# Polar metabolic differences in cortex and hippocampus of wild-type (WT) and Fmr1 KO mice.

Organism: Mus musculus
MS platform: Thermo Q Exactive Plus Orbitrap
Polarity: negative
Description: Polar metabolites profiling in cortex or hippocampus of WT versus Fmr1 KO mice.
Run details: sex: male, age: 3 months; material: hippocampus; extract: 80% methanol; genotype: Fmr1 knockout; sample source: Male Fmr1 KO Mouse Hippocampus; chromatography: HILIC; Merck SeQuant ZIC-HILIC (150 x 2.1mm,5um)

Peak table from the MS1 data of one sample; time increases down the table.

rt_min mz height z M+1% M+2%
5.85 175.062 3.3e5 - - -
5.85 186.078 2.9e5 - - -
5.85 124.050 2.9e5 - - -
5.85 107.024 2.6e5 - - -
5.85 162.066 2.6e5 - - -
5.85 123.055 2.6e5 - - -
5.85 189.077 2.5e5 - - -
5.85 198.078 2.4e5 - - -
5.85 146.071 2.4e5 - - -
5.85 177.077 2.4e5 - - -
5.85 187.062 2.3e5 - - -
5.85 172.062 2.2e5 - - -
5.85 144.056 2.2e5 - - -
5.85 173.046 2.1e5 - - -
5.85 146.035 2.0e5 - - -
5.85 202.073 2.0e5 - - -
5.85 116.024 1.9e5 - - -
5.85 160.051 1.9e5 - - -
5.85 213.089 1.8e5 - - -
5.85 161.045 1.7e5 - - -
5.85 201.077 1.7e5 - - -
5.85 93.008 1.6e5 - - -
5.85 119.024 1.5e5 - - -
5.85 200.093 1.5e5 - - -
5.85 225.089 1.4e5 - - -
5.85 212.094 1.4e5 - - -
5.85 196.062 1.3e5 - - -
5.85 190.072 1.3e5 - - -
5.85 230.103 1.1e5 - - -
5.85 156.056 1.1e5 - - -
5.85 203.092 1.1e5 - - -
5.85 135.055 1.0e5 - - -
5.85 158.071 1.0e5 - - -
5.85 171.013 9.7e4 - - -
5.85 709.353 9.5e4 - - -
5.85 239.105 9.0e4 - - -
5.85 243.099 8.9e4 - - -
5.85 267.026 8.5e4 - - -
5.85 255.100 7.2e4 - - -
5.85 114.018 6.9e4 - - -
5.87 543.140 3.4e5 1 23 -
5.87 308.081 2.9e5 - - -
5.87 176.056 1.0e5 - - -
5.87 542.144 9.7e4 - - -
5.87 293.070 7.1e4 - - -
5.87 573.110 7.0e4 - - -
5.88 247.046 5.5e5 1 12 -
5.88 447.210 8.6e4 1 24 -
5.90 76.969 6.1e5 - - -
5.90 208.028 3.2e5 - - -
5.92 155.009 6.2e5 - - -
5.92 89.020 3.1e5 - - -
5.92 352.051 1.7e5 1 12 -
5.92 319.097 1.4e5 - - -
5.92 280.086 9.2e4 - - -
5.92 244.094 8.4e4 - - -
5.94 111.019 7.7e5 - - -
5.94 116.049 2.9e5 - - -
5.94 885.551 1.3e5 1 49 -
5.94 130.050 1.0e5 - - -
5.94 142.065 1.0e5 - - -
5.94 146.965 8.5e4 - - -
5.94 250.068 7.9e4 - - -
5.94 170.996 7.8e4 - - -
5.95 253.050 4.4e5 - - -
5.97 92.024 5.5e5 - - -
5.97 131.009 1.8e5 - - -
5.97 150.038 1.0e5 - - -
5.97 143.081 7.6e4 - - -
5.99 109.039 7.0e5 - - -
5.99 145.051 5.3e5 1 8 -
5.99 89.020 3.8e5 - - -
5.99 91.029 3.6e5 - - -
5.99 82.028 3.4e5 - - -
5.99 131.035 3.2e5 - - -
5.99 122.035 2.5e5 - - -
5.99 133.051 2.5e5 - - -
5.99 124.050 1.7e5 - - -
5.99 108.019 1.4e5 - - -
5.99 162.066 1.4e5 - - -
5.99 172.062 1.3e5 - - -
5.99 100.039 1.2e5 - - -
5.99 138.066 9.5e4 - - -
5.99 96.055 9.4e4 - - -
5.99 404.121 9.4e4 - - -
5.99 294.993 8.6e4 - - -
5.99 99.019 8.2e4 - - -
5.99 97.039 8.1e4 - - -
5.99 190.072 7.9e4 - - -
5.99 161.082 7.7e4 - - -
5.99 135.055 7.7e4 - - -
5.99 158.046 7.7e4 - - -
5.99 455.153 7.5e4 - - -
5.99 212.094 7.1e4 - - -
6.01 130.040 2.6e5 - - -
6.01 305.081 1.5e5 1 16 -
6.01 453.103 1.2e5 - - -
6.01 95.024 8.9e4 - - -
6.01 134.071 6.9e4 - - -
6.02 236.005 2.3e5 - - -
6.02 265.050 9.5e4 1 9 -
6.04 254.015 7.5e5 1 7 -
6.04 144.029 3.3e5 - - -
6.04 142.997 1.8e5 - - -
6.04 96.976 7.4e4 - - -
6.04 225.064 1.2e5 - - -
6.06 145.061 2.0e5 - - -
6.06 169.061 1.5e5 - - -
6.06 125.071 1.0e5 - - -
6.06 418.129 7.5e4 1 33 -
6.09 155.082 1.3e5 - - -
6.09 182.012 1.3e5 - - -
6.09 268.059 7.9e4 - - -
6.09 243.146 1.1e5 - - -
6.09 320.062 7.0e4 - - -
6.11 199.072 8.0e5 1 10 -
6.11 140.985 3.3e5 - - -
6.11 78.958 1.9e5 - - -
6.11 192.033 1.3e5 - - -
6.11 177.033 1.2e5 - - -
6.11 154.050 8.6e4 - - -
6.11 154.086 7.1e4 - - -
6.13 166.053 5.7e5 - - -
6.13 126.018 3.9e5 - - -
6.13 136.039 3.2e5 - - -
6.13 127.050 2.3e5 - - -
6.13 89.031 1.0e5 - - -
6.13 104.034 8.4e4 - - -
6.13 113.034 8.2e4 - - -
6.13 379.099 6.7e4 - - -
6.16 131.035 2.5e5 - - -
6.16 203.067 2.3e5 - - -
6.16 98.023 2.3e5 - - -
6.16 338.073 1.6e5 1 16 -
6.16 336.057 1.0e5 - - -
6.16 88.996 1.0e5 - - -
6.16 277.074 8.9e4 - - -
6.16 183.067 8.4e4 - - -
6.16 210.078 7.7e4 - - -
6.16 135.055 7.0e4 - - -
6.16 216.088 6.9e4 - - -
6.18 101.059 1.1e5 - - -
6.18 84.044 8.6e4 - - -
6.21 116.034 3.7e5 - - -
6.21 89.020 1.9e5 - - -
6.21 217.052 1.5e5 - - -
6.23 243.081 5.9e5 - - -
6.23 74.023 3.1e5 - - -
6.23 148.062 2.3e5 - - -
6.23 95.979 1.4e5 - - -
6.23 264.060 1.3e5 1 8 -
6.23 120.037 1.1e5 - - -
6.23 325.071 8.8e4 - - -
6.23 93.044 8.3e4 - - -
6.23 125.004 7.0e4 - - -
6.23 176.001 6.8e4 - - -
6.25 152.046 1.1e5 - - -
6.25 143.070 1.0e5 - - -
6.25 249.079 6.8e4 - - -
6.28 106.980 7.4e5 - - -
6.28 247.063 3.3e5 - - -
6.28 124.994 2.7e5 - - -
6.28 124.985 2.6e5 - - -
6.28 78.958 2.1e5 - - -
6.30 116.070 5.1e5 - - -
6.30 110.035 4.3e5 - - -
6.30 125.990 3.5e5 - - -
6.30 81.044 1.7e5 - - -
6.33 124.985 2.7e5 - - -
6.33 131.035 2.4e5 - - -
6.33 348.097 2.3e5 - - -
6.33 148.051 1.8e5 - - -
6.33 137.035 1.8e5 - - -
6.35 109.039 5.8e5 - - -
6.35 126.904 4.9e5 - - -
6.35 121.050 1.2e5 - - -
6.35 431.080 1.0e5 - - -
6.35 315.039 8.5e4 - - -
6.35 375.033 8.2e4 - - -
6.35 316.006 7.3e4 - - -
6.35 272.972 5.6e5 - - -
6.37 222.098 7.3e5 - - -
6.37 317.018 6.4e5 1 11 -
6.37 110.984 1.3e5 - - -
6.37 217.108 6.8e4 - - -
6.38 476.108 6.5e5 1 20 -
6.40 315.003 6.8e5 - - -
6.40 102.055 5.6e5 - - -
6.40 115.075 3.9e5 - - -
6.40 125.990 3.5e5 - - -
6.40 333.003 1.1e5 - - -
6.44 131.035 3.0e5 - - -
6.44 78.958 2.2e5 - - -
6.44 136.051 2.0e5 - - -
6.44 124.996 1.7e5 - - -
6.44 162.066 1.3e5 - - -
6.44 124.976 9.8e4 - - -
6.44 172.062 8.5e4 - - -
6.44 125.096 7.0e4 - - -
6.44 223.101 6.9e4 - - -
